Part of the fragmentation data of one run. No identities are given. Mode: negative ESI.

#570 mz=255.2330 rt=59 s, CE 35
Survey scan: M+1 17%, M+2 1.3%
> 44.9978 = 6
> 255.2327 = 999

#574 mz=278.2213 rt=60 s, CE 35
> 153.8998 = 256
> 184.8733 = 277
> 228.9909 = 278
> 275.1222 = 276
> 278.2193 = 999

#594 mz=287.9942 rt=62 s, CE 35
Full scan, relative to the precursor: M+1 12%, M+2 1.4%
> 59.0134 = 999
> 143.9514 = 34

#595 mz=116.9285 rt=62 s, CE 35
> 99.9253 = 999
> 116.9280 = 577

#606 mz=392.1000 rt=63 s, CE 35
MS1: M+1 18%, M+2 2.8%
> 130.0867 = 45
> 153.0121 = 34
> 154.0200 = 698
> 169.0434 = 999
> 202.0414 = 23
> 222.0475 = 158
> 348.2976 = 28

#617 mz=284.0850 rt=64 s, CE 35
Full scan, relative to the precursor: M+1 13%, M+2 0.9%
> 59.0134 = 999
> 110.0354 = 32

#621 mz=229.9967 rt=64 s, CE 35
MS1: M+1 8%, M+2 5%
> 59.0134 = 38
> 108.0451 = 23
> 113.0141 = 23
> 114.0218 = 109
> 115.0296 = 147
> 133.9938 = 22
> 135.0120 = 41
> 141.0088 = 115
> 147.0194 = 125
> 150.0230 = 24
> 150.0557 = 27
> 161.0150 = 999
> 161.9886 = 165
> 162.0228 = 172
> 178.0177 = 38
> 178.9915 = 44
> 209.9895 = 79
> 229.9958 = 310

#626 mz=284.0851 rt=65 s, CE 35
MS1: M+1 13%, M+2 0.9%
> 59.0134 = 999
> 60.0168 = 161

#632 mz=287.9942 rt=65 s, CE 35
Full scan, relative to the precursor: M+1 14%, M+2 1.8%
> 59.0134 = 999
> 60.0168 = 115

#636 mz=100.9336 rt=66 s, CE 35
> 59.0134 = 999
> 60.0168 = 57
> 83.9304 = 67
> 100.9331 = 103

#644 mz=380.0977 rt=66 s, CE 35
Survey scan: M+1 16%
> 157.0412 = 999

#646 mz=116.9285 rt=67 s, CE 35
> 59.0134 = 53
> 71.0498 = 22
> 73.0291 = 24
> 75.0084 = 22
> 99.9253 = 999
> 100.9254 = 68
> 116.9279 = 561

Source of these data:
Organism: Homo sapiens
MS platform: Thermo Orbitrap Fusion Lumos Tribrid
Treatment: CD19 CAR T cell therapy
Clinical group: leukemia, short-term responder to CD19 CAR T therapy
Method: HILIC negative
Time: day 28 after CAR T infusion
Material: bone marrow serum
Sample: sample source: Bone marrow serum
Title: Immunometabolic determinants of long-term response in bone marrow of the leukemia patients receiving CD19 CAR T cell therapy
